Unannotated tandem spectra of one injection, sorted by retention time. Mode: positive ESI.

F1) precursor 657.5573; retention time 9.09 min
m/z: 369.3507; 657.5526; 370.3554; 289.2163; 622.5607; 622.5781; 243.2122; 440.3886; 215.1814; 161.1317
Abundance: 100.0; 73.3; 48.8; 12.0; 11.2; 9.9; 7.1; 6.4; 5.3; 5.1

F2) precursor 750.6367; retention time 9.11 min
m/z: 397.3825; 88.1135; 709.3785; 369.3524; 701.5613; 319.2281; 301.2171; 701.5311; 715.5879; 161.1313
Abundance: 100.0; 65.0; 58.3; 27.9; 4.8; 4.8; 4.6; 4.1; 4.1; 3.9

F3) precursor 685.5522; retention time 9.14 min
m/z: 685.5470; 369.3497; 317.2097; 468.4119; 370.3531; 440.3763; 412.3478; 371.3557; 439.3756; 299.1976
Abundance: 100.0; 67.7; 19.0; 6.3; 4.4; 4.1; 3.9; 3.8; 3.3; 3.1

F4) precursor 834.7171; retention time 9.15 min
m/z: 834.7092; 817.6815; 561.4510; 589.4798; 523.4727; 577.5226; 535.4363; 277.2164; 521.4592; 799.6777
Abundance: 100.0; 51.9; 32.1; 18.2; 16.5; 16.0; 11.9; 6.1; 5.3; 5.0

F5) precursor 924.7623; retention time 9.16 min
m/z: 924.7587; 889.7231; 563.4991; 589.5153; 907.7239; 575.5002; 919.7280; 587.5037; 647.4920; 621.4841
Abundance: 100.0; 43.1; 21.3; 10.4; 7.4; 6.0; 4.2; 3.6; 3.5; 3.2

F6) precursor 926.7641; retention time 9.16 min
m/z: 891.7349; 575.4993; 577.5152; 909.7309; 653.4725; 629.4720; 589.5174; 563.4954; 909.6949; 565.5055
Abundance: 100.0; 31.9; 21.8; 20.1; 13.8; 9.9; 9.7; 9.7; 8.7; 8.6

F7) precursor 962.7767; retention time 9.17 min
m/z: 962.7725; 927.7380; 601.5151; 625.5143; 945.7489; 645.4818; 623.4979; 647.4963; 627.5269; 309.2205
Abundance: 100.0; 76.5; 57.9; 18.6; 7.0; 5.4; 5.4; 5.1; 3.6; 3.4

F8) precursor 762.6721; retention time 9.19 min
m/z: 762.6658; 184.0724; 74.0977; 369.3487; 702.5546; 102.1296; 116.1453; 745.7866; 680.6058; 185.0772
Abundance: 100.0; 13.8; 11.7; 3.5; 1.1; 0.9; 0.9; 0.7; 0.7; 0.6

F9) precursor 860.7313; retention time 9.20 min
m/z: 860.7233; 843.7042; 587.4619; 549.4847; 615.4966; 589.4769; 561.4471; 277.2164; 563.4636; 551.5047
Abundance: 100.0; 99.7; 28.0; 23.9; 20.2; 19.0; 17.8; 9.0; 8.4; 6.9

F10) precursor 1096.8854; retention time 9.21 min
m/z: 369.3514; 671.5726; 706.6097; 1096.8818; 391.2839; 367.3360; 303.2315
Abundance: 100.0; 55.9; 37.3; 27.5; 9.1; 8.1; 7.7

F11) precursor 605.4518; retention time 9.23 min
m/z: 605.4492; 369.3532; 237.1815; 379.2551; 317.2491; 343.2663; 397.3168; 587.4499; 329.2470; 177.1678
Abundance: 100.0; 58.5; 8.8; 7.0; 5.8; 5.5; 5.2; 4.8; 3.6; 2.6

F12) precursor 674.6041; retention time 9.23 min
m/z: 639.6195; 359.3456; 371.3579; 370.3536; 372.3591; 369.3503
Abundance: 100.0; 17.4; 17.1; 16.2; 6.9; 5.5

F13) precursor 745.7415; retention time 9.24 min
m/z: 745.7413; 88.1134; 640.6214; 360.3499; 743.3438; 640.6548
Abundance: 100.0; 75.8; 27.1; 11.2; 3.0; 2.8

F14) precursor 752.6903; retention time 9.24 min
m/z: 752.6838; 88.1136; 734.6328; 369.3532; 365.1516; 678.5428; 750.2725
Abundance: 100.0; 33.8; 1.7; 1.5; 1.4; 1.1; 1.1

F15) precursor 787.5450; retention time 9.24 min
m/z: 359.1878; 184.0724; 341.1789; 377.1970; 369.3503; 419.2222; 490.3907; 185.0799
Abundance: 100.0; 79.7; 48.7; 14.0; 10.8; 7.0; 4.6; 4.3

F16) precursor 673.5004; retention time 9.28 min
m/z: 370.3543; 371.3575; 369.3502; 304.2347; 303.2316; 368.3381; 638.6121; 161.1327; 147.1168; 305.2375
Abundance: 100.0; 65.2; 47.9; 6.8; 6.3; 5.4; 5.1; 4.5; 3.9; 3.3

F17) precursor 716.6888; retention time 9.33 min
m/z: 716.6876; 59.0634; 383.3631; 381.3506; 369.3495; 699.5577; 370.3521; 699.5813; 317.2196; 627.2747
Abundance: 100.0; 22.0; 11.4; 10.8; 6.9; 5.7; 2.8; 2.7; 2.1; 1.7

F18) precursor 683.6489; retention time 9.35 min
m/z: 370.3549; 369.3514; 648.5766; 368.3390; 367.3357
Abundance: 100.0; 69.7; 35.7; 23.2; 16.1

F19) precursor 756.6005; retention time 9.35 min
m/z: 756.6025; 696.5813; 370.3511; 369.3491; 337.2398; 355.2516; 184.0751; 696.6191; 636.5337; 89.1162
Abundance: 100.0; 33.6; 14.9; 10.3; 9.3; 6.3; 3.1; 2.5; 2.1; 2.0

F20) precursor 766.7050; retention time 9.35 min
m/z: 102.1288; 88.1131; 369.3554; 764.1607
Abundance: 100.0; 78.3; 6.9; 6.6

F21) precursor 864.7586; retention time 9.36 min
m/z: 864.7582; 829.7277; 591.4963; 847.7267; 551.5048; 573.4828; 577.5181; 590.4813; 565.4771; 553.5065
Abundance: 100.0; 50.5; 27.0; 26.8; 20.0; 15.0; 10.5; 9.1; 5.3; 5.3

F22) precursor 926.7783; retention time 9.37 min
m/z: 926.7664; 891.7379; 577.5167; 589.5118; 909.7446; 591.5349; 609.4841; 635.5010; 621.4883; 565.5103
Abundance: 100.0; 62.9; 12.4; 12.1; 9.0; 8.2; 5.6; 5.5; 3.4; 2.6

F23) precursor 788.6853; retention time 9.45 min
m/z: 788.6838; 102.1288; 491.4073; 184.0730; 599.5005; 771.6445; 601.5139; 489.3886; 515.4055; 493.4292
Abundance: 100.0; 24.8; 3.7; 2.9; 2.7; 1.7; 1.6; 1.6; 0.9; 0.8

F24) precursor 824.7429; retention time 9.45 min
m/z: 520.5062; 806.7339; 824.7402; 264.2686; 502.4969; 764.5576; 369.3488; 806.5613
Abundance: 100.0; 56.9; 51.5; 28.7; 17.1; 10.9; 10.9; 3.7

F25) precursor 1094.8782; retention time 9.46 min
m/z: 687.5676; 369.3507; 319.2267; 1094.8716; 704.5946
Abundance: 100.0; 53.9; 31.0; 27.3; 15.1

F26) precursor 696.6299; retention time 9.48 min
m/z: 383.3658; 381.3522; 661.5903; 369.3507; 581.5444; 399.3600
Abundance: 100.0; 23.4; 23.0; 10.8; 4.3; 4.0

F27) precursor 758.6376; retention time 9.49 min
m/z: 184.0731; 397.3810; 723.6128; 758.6449; 327.2262; 395.3640; 369.3531; 670.5627
Abundance: 100.0; 69.7; 16.3; 14.3; 4.8; 4.3; 3.9; 3.7

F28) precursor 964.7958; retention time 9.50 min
m/z: 964.7875; 929.7523; 603.5319; 947.7634; 647.4966; 309.2217; 627.5303; 645.4804; 615.4890; 649.5195
Abundance: 100.0; 55.6; 51.2; 16.9; 4.7; 3.8; 3.7; 3.6; 2.8; 2.3

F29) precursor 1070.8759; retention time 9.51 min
m/z: 663.5666; 369.3505; 295.2262; 1070.8667; 680.5947; 277.2152
Abundance: 100.0; 59.1; 40.7; 23.9; 11.6; 6.9

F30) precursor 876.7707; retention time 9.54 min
m/z: 859.7423; 603.4958; 589.4804; 369.3517; 565.5159; 563.5034; 816.5853; 577.4850; 561.4876; 575.4782
Abundance: 100.0; 31.2; 30.9; 25.6; 25.2; 21.3; 19.0; 19.0; 13.1; 12.9

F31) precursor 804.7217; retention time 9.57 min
m/z: 804.7164; 88.1137; 414.2648; 369.3527; 413.2642; 744.5538; 739.5815; 787.6452; 745.4784; 612.8883
Abundance: 100.0; 17.7; 4.0; 2.8; 2.8; 2.4; 2.0; 1.6; 1.3; 1.2

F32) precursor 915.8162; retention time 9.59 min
m/z: 898.7518; 616.4969; 618.5127; 615.4951; 602.5153; 614.4818; 604.5348; 880.7436; 617.5102; 601.5162
Abundance: 100.0; 39.5; 24.1; 20.6; 20.6; 19.2; 17.5; 15.1; 10.4; 9.0

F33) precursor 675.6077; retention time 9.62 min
m/z: 675.6006; 640.6270; 397.3802; 395.3700; 658.4829; 279.2303; 360.3503; 369.3564; 305.2441; 339.3428
Abundance: 100.0; 38.4; 11.6; 5.8; 4.4; 4.3; 4.2; 3.7; 3.5; 3.1

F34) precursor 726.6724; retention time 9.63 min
m/z: 453.3886; 88.1124; 467.4050; 551.5083; 481.4224; 509.4576; 537.4872; 398.3814; 495.4425; 399.3889
Abundance: 100.0; 99.6; 91.1; 89.5; 88.7; 81.4; 65.1; 62.6; 44.2; 43.7

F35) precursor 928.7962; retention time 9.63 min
m/z: 893.7522; 911.7730; 591.5340; 629.5086; 637.5112; 617.5483; 896.7545; 611.4941; 615.4988; 601.5073
Abundance: 100.0; 80.4; 47.6; 30.6; 14.8; 14.8; 14.4; 14.1; 13.6; 12.7

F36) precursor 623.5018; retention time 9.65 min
m/z: 623.4998; 297.1469; 241.0886; 353.2087; 199.0749; 567.4381; 606.6318; 511.3698; 255.1333; 511.3864
Abundance: 100.0; 54.9; 46.8; 37.4; 34.4; 25.1; 14.9; 13.6; 11.1; 6.6

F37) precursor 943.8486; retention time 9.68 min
m/z: 908.7720; 606.5490; 605.5444; 926.7828; 626.5187; 604.5342; 624.5010; 285.2197; 625.5180; 652.5355
Abundance: 100.0; 41.8; 21.6; 9.6; 8.0; 7.2; 6.6; 4.7; 4.0; 3.2

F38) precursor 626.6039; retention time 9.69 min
m/z: 626.6077; 353.3420; 507.5089; 325.3117; 367.3579; 381.3784; 609.5798; 97.0989; 591.6140; 609.6115
Abundance: 100.0; 99.9; 38.5; 26.9; 22.8; 17.0; 13.8; 6.1; 6.1; 4.6

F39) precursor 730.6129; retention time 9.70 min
m/z: 369.3503; 730.6074; 529.4566; 367.3348; 385.3475; 473.3967; 713.5881; 161.1331; 712.5676; 203.1817
Abundance: 100.0; 76.1; 10.9; 9.0; 5.8; 5.0; 4.6; 3.8; 3.3; 3.0

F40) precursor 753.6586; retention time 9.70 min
m/z: 693.5536; 624.5063; 88.1138; 680.5715; 568.4447; 325.2167; 298.1511; 297.1465; 353.2125; 736.6188
Abundance: 100.0; 23.4; 13.6; 12.9; 8.4; 7.5; 6.7; 6.2; 5.5; 5.0

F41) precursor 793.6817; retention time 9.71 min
m/z: 711.5711; 102.1285; 711.5490; 776.6798; 369.3488; 519.4304; 494.4233; 88.1156; 184.0729; 59.0629
Abundance: 100.0; 73.5; 45.8; 31.0; 28.5; 22.6; 19.3; 17.4; 16.8; 14.9

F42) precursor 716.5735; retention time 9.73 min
m/z: 369.3516; 716.5795; 398.3850; 397.3847; 670.5677; 319.2241
Abundance: 100.0; 77.9; 17.1; 9.8; 5.1; 4.2

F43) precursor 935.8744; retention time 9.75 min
m/z: 917.8471; 633.6360; 632.6288; 264.2681; 615.6219; 614.6174; 265.2705; 918.7672; 900.8054; 918.8112
Abundance: 100.0; 78.7; 38.1; 19.3; 12.8; 8.9; 6.8; 6.4; 6.1; 3.7

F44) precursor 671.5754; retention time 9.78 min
m/z: 671.5694; 369.3498; 367.3343; 303.2340; 161.1320; 203.1759; 147.1151; 370.3576; 205.1941; 189.1620
Abundance: 100.0; 75.4; 13.4; 8.7; 6.0; 4.9; 4.2; 3.4; 3.2; 2.9

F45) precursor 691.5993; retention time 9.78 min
m/z: 691.5930; 397.3824; 295.2270; 369.3494; 277.2156; 370.3559; 371.3579; 413.2706; 323.2546; 305.2551
Abundance: 100.0; 53.5; 15.4; 13.3; 9.4; 8.9; 8.4; 3.2; 3.1; 2.0

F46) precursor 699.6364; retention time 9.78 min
m/z: 699.6432; 601.5082; 369.3514; 59.0632; 317.2097; 579.5212; 370.3631; 400.3512; 601.5342; 579.5486
Abundance: 100.0; 12.7; 10.0; 8.5; 7.4; 7.3; 5.7; 4.4; 4.3; 4.2

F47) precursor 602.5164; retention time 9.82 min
m/z: 602.5142; 88.1133; 369.3491; 483.3592
Abundance: 100.0; 50.0; 5.4; 4.1

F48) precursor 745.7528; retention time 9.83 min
m/z: 745.7499; 88.1133; 709.5520; 341.2050; 711.5767; 370.3583; 743.3640; 709.5857; 369.3443; 384.3584
Abundance: 100.0; 32.9; 17.4; 4.7; 2.5; 2.1; 2.0; 1.7; 1.5; 1.4

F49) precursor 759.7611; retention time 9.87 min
m/z: 184.0730; 759.7562; 102.1282; 185.0766; 370.3559; 219.1706; 468.2184; 524.2672; 741.5767
Abundance: 100.0; 28.0; 15.5; 14.8; 8.1; 5.2; 4.2; 3.7; 3.5

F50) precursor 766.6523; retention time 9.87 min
m/z: 493.4252; 467.4092; 577.5174; 102.1286; 521.4553; 495.4421; 549.4926; 465.3916; 551.4990; 605.5507
Abundance: 100.0; 88.7; 72.8; 52.0; 33.5; 26.2; 15.8; 14.6; 14.1; 10.7

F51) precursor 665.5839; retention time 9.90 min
m/z: 369.3524; 665.5784; 648.6602; 297.2401; 370.3538; 648.5402; 383.3309; 385.3298; 385.3503; 367.3469
Abundance: 100.0; 45.8; 15.6; 13.4; 9.5; 6.7; 5.5; 4.6; 3.3; 3.3

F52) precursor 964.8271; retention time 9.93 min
m/z: 964.8217; 88.1125; 605.5500; 947.7420; 961.6859; 904.7397; 929.7567; 603.5366; 369.3501; 947.7703
Abundance: 100.0; 10.5; 1.9; 1.9; 1.5; 1.1; 0.9; 0.9; 0.8; 0.8

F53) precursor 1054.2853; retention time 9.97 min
m/z: 1054.2930; 184.0739; 355.0695; 429.0873; 185.0773; 796.6789; 281.0532; 797.6951; 221.0850; 503.1118
Abundance: 100.0; 38.4; 12.0; 8.4; 5.7; 4.7; 4.3; 4.0; 3.4; 3.1

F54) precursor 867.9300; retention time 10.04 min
m/z: 523.4664; 580.5214; 595.4785; 832.7494; 369.3488; 563.7956; 552.4934; 594.5032; 807.5939; 564.7972
Abundance: 100.0; 37.7; 37.7; 29.7; 29.6; 27.5; 25.7; 22.5; 21.9; 21.9

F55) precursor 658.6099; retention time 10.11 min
m/z: 367.3337; 658.6075; 385.3435; 641.5825; 623.5750; 213.1610; 193.1901
Abundance: 100.0; 48.8; 40.8; 13.6; 12.3; 5.7; 3.4

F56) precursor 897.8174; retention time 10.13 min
m/z: 600.5046; 880.7431; 599.5013; 602.5206; 598.4894; 597.4851; 601.5171; 576.5048; 624.5044; 862.7332
Abundance: 100.0; 75.4; 52.2; 40.6; 40.0; 20.5; 19.6; 15.2; 10.9; 9.0

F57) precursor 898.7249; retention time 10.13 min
m/z: 601.5093; 881.7471; 600.5033; 599.4962; 602.5193; 603.5211; 598.4885; 576.5026; 577.5064; 625.5096
Abundance: 100.0; 97.5; 82.2; 61.9; 36.2; 35.6; 33.2; 16.6; 12.4; 10.9

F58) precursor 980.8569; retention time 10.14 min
m/z: 963.7185; 102.1282; 655.4902; 945.8182; 291.2314; 369.3535; 963.6422
Abundance: 100.0; 30.0; 14.7; 8.5; 8.2; 6.2; 5.2

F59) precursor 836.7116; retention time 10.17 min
m/z: 369.3500; 647.5746; 367.3338; 539.5049; 577.5131; 576.4857; 548.4660; 243.2109; 556.4854; 279.2255
Abundance: 100.0; 28.2; 12.7; 9.5; 5.2; 5.2; 4.1; 4.1; 3.8; 3.6

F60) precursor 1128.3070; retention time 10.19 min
m/z: 1128.3070; 1040.8979; 1040.9246; 429.0860; 355.0718; 184.0708; 503.1027; 221.0880; 1039.9246; 281.0528
Abundance: 100.0; 18.1; 14.3; 11.0; 7.0; 6.8; 3.8; 2.8; 2.7; 2.7

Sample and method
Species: Rattus norvegicus
Run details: method: reversed phase LC-QTOF; treatment: caloric restriction 40%; material: plasma; genotype: high capacity runner; feeding state: Fed; time: 52 weeks of diet
Title: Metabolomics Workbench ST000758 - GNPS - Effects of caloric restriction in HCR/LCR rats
